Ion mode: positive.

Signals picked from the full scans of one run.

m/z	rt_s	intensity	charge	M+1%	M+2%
301.074	488	8.5e3	-	-	-
771.502	488	8.3e3	-	-	-
818.598	488	8.2e3	1	28	-
378.209	488	6.9e3	1	24	-
283.265	488	5.8e3	-	-	-
599.504	488	5.5e3	1	46	-
768.577	489	3.4e4	1	33	-
872.537	489	3.1e4	1	41	16
814.571	489	3.0e4	1	34	-
725.830	489	2.8e4	1	11	-
820.523	489	2.6e4	1	38	26
856.577	489	2.5e4	1	40	27
792.578	489	1.9e4	-	-	-
380.209	489	1.7e4	1	21	39
808.867	489	1.6e4	-	-	-
740.530	489	1.6e4	-	-	-
854.562	489	1.6e4	1	38	-
783.074	489	1.5e4	-	-	-
816.585	489	1.4e4	1	34	-
339.182	489	1.4e4	1	21	33
746.490	489	1.2e4	1	45	-
793.561	489	1.1e4	-	-	-
898.551	489	1.0e4	1	48	-
450.290	489	8.8e3	-	-	-
835.659	489	8.8e3	-	-	-
824.539	489	8.5e3	-	-	-
770.504	489	8.5e3	-	-	-
830.858	489	8.0e3	-	-	-
805.060	489	7.6e3	-	-	-
729.589	489	6.4e3	-	-	-
751.556	489	5.1e3	-	-	-
625.390	489	2.2e4	1	32	7
788.557	489	1.9e4	1	27	74
651.566	489	9.8e3	1	43	-
840.583	489	7.1e3	1	36	-
764.548	489	5.9e3	-	-	-
512.504	490	1.6e4	1	32	7
719.626	490	6.3e3	1	48	19
261.130	491	7.4e3	-	-	-
425.214	491	7.8e3	1	27	-
194.153	491	1.7e4	-	-	-
748.528	491	5.3e3	-	-	-
383.203	492	1.1e4	-	-	-
310.309	493	2.9e4	1	21	-
664.456	493	1.9e4	-	-	-
494.565	493	1.0e4	1	37	-
788.599	493	9.8e3	-	-	-
284.295	493	3.4e4	-	-	-
199.036	493	9.0e3	-	-	-
229.139	494	8.6e3	-	-	-
496.376	494	8.1e3	1	25	-
136.021	494	6.4e3	-	-	-
229.142	496	8.7e3	-	-	-
766.567	497	1.9e4	-	-	-
236.070	497	6.6e3	-	-	-
261.130	497	8.0e3	-	-	-
336.325	497	5.9e3	1	25	-
149.081	497	5.5e3	-	-	-
354.285	498	7.6e3	1	26	-
166.106	498	7.3e3	-	-	-
767.572	498	7.9e3	-	-	-
406.269	499	6.2e3	-	-	-
125.082	499	1.9e4	-	-	-
359.240	499	7.7e3	1	18	-
229.142	500	9.3e3	-	-	-
406.260	500	6.1e3	-	-	-
828.551	501	5.1e3	-	-	-
357.138	502	8.3e3	-	-	-
341.303	502	5.7e3	1	24	-
312.092	502	6.0e3	1	18	26
759.571	503	3.2e4	-	-	-
685.432	503	8.0e3	1	47	12
633.149	503	6.2e3	1	55	40
709.510	503	6.0e3	-	-	-
538.343	504	5.1e3	-	-	-
522.597	505	1.3e4	1	38	8
359.243	505	7.4e3	-	-	-
708.504	505	1.4e4	-	-	-
229.139	505	9.2e3	-	-	-
663.453	506	1.7e4	-	-	-
125.085	506	2.1e4	-	-	-
217.104	508	8.7e3	-	-	-
732.552	508	3.2e4	-	-	-
688.533	509	1.8e4	1	49	13
229.142	509	9.0e3	-	-	-
118.122	509	8.4e3	-	-	-
693.488	509	8.2e3	1	37	11
261.130	509	7.8e3	-	-	-
645.509	509	6.6e3	1	26	-
644.508	510	2.2e4	1	33	8
649.463	510	1.5e4	1	37	11
209.200	510	2.2e4	-	-	-
284.292	510	2.1e4	1	18	-
332.330	510	1.6e4	-	-	-
280.094	510	8.3e3	-	-	-
312.321	510	8.2e3	-	-	-
167.993	510	8.0e3	-	-	-
600.482	511	2.3e4	1	31	-
229.139	511	9.3e3	-	-	-
561.412	511	3.3e4	1	31	6
605.438	511	2.7e4	1	32	-
556.457	511	1.8e4	1	36	7
733.555	511	1.2e4	-	-	-
473.358	511	7.5e3	1	30	-
220.023	511	5.6e3	-	-	-
517.385	511	2.2e4	1	29	6
512.430	511	7.0e3	1	33	-
425.213	511	7.0e3	1	26	-
118.064	512	7.8e3	-	-	-
149.023	515	1.4e4	-	-	-
413.474	515	1.4e4	1	5	-
261.137	515	7.8e3	-	-	-
429.240	515	5.9e3	-	-	-
125.084	517	2.1e4	-	-	-
217.107	517	8.0e3	-	-	-
550.625	518	8.3e3	1	45	10
166.104	518	6.7e3	-	-	-
220.023	518	5.6e3	-	-	-
401.341	518	9.5e3	1	31	-
234.040	519	2.1e4	-	-	-
754.533	519	1.5e4	1	38	-
459.304	520	6.5e3	-	-	-
220.026	522	6.0e3	-	-	-
220.023	523	5.4e3	-	-	-
229.139	523	8.1e3	-	-	-
321.314	525	5.2e3	-	-	-
220.023	526	5.9e3	-	-	-
229.142	527	7.7e3	-	-	-
261.130	528	6.5e3	-	-	-
312.326	530	1.1e4	1	23	-
229.142	532	5.9e3	-	-	-
520.507	532	5.6e3	-	-	-
261.130	533	5.5e3	-	-	-
261.130	538	5.5e3	-	-	-
220.023	538	5.2e3	-	-	-
217.104	539	6.2e3	-	-	-
209.200	540	2.4e4	-	-	-
332.331	540	1.9e4	-	-	-
312.323	540	8.6e3	-	-	-
316.927	540	7.9e3	-	-	-
140.998	540	7.2e3	-	-	-
167.991	540	5.8e3	-	-	-
488.359	541	5.9e3	-	-	-
147.931	541	1.7e4	-	-	-
759.569	541	1.4e4	-	-	-
229.139	541	6.4e3	-	-	-
786.593	542	7.3e3	-	-	-
166.106	542	6.3e3	-	-	-
488.354	542	5.3e3	-	-	-
217.107	542	6.7e3	-	-	-
576.409	542	6.3e3	-	-	-
229.142	543	5.9e3	-	-	-
220.026	543	5.1e3	-	-	-
125.083	544	2.0e4	-	-	-
166.102	546	5.9e3	-	-	-
149.931	549	1.6e4	-	-	-
166.102	549	5.4e3	-	-	-
229.142	551	6.3e3	-	-	-
217.104	553	6.4e3	-	-	-
217.107	557	6.8e3	-	-	-
786.596	559	6.5e3	-	-	-
261.130	562	6.8e3	-	-	-
102.091	565	5.4e3	-	-	-
138.102	566	6.5e3	-	-	-
429.371	566	2.1e4	1	31	8
532.382	569	6.5e3	1	32	-
125.084	569	2.2e4	-	-	-
229.142	569	6.9e3	-	-	-
209.199	570	2.4e4	-	-	-
284.293	570	2.0e4	-	-	-
332.331	570	1.8e4	-	-	-
312.323	570	1.2e4	-	-	-
140.998	570	1.1e4	-	-	-
338.341	570	1.1e4	1	20	-
316.929	570	8.7e3	-	-	-
167.992	570	6.7e3	-	-	-
310.304	570	5.3e3	-	-	-
149.082	571	5.6e3	-	-	-
488.355	571	5.2e3	-	-	-
359.240	571	5.1e3	-	-	-
493.311	571	1.1e4	-	-	-
166.104	571	7.4e3	-	-	-
553.628	573	9.8e3	1	7	-
166.102	573	6.6e3	-	-	-
810.591	573	6.5e3	1	51	-
569.363	573	5.1e3	-	-	-
220.023	573	6.2e3	-	-	-
166.104	576	7.0e3	-	-	-
581.364	577	6.0e3	-	-	-
125.085	578	2.4e4	-	-	-
810.595	579	6.5e3	-	-	-
109.075	581	6.2e3	-	-	-
758.561	582	6.4e3	-	-	-
166.107	583	7.0e3	-	-	-
758.569	585	5.9e3	-	-	-
217.104	585	1.0e4	-	-	-
220.026	586	5.4e3	-	-	-
808.574	587	7.1e3	-	-	-
166.106	587	7.1e3	-	-	-
758.566	589	5.4e3	-	-	-
